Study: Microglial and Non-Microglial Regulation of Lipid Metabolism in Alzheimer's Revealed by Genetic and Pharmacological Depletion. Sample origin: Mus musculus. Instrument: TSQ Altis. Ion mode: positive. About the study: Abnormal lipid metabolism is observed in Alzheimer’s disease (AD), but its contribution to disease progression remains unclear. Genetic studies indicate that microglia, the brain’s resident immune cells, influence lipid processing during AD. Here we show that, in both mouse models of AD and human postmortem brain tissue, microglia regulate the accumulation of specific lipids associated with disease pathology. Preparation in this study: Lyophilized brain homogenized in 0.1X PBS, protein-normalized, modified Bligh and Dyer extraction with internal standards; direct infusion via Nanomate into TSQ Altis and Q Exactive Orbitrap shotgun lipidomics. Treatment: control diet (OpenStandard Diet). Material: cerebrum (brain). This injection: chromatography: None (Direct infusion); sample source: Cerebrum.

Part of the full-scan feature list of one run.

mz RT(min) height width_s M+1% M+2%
964.0 6.51 2.3e5 10 - -
665.1 6.52 2.2e5 22 - -
987.0 6.52 2.1e5 16 - -
608.7 6.52 1.9e5 8 - -
960.2 6.53 2.2e5 10 - -
652.2 6.55 2.1e5 5 - -
668.6 6.55 1.8e5 6 - -
621.8 6.56 2.1e5 11 - -
909.3 6.56 2.1e5 4 - -
976.6 6.59 2.2e5 6 - -
671.9 6.64 2.0e5 6 - -
987.3 6.65 2.2e5 15 - -
690.1 6.65 1.6e5 7 - -
863.1 6.67 2.2e5 7 - -
942.4 6.68 2.1e5 14 87 -
666.8 6.71 2.3e5 9 - -
655.9 6.72 2.2e5 10 - -
952.6 6.75 2.2e5 11 - -
628.7 6.76 1.8e5 4 - -
606.8 6.77 2.1e5 6 - -
668.2 6.83 2.3e5 7 - -
608.0 6.92 2.3e5 10 - -
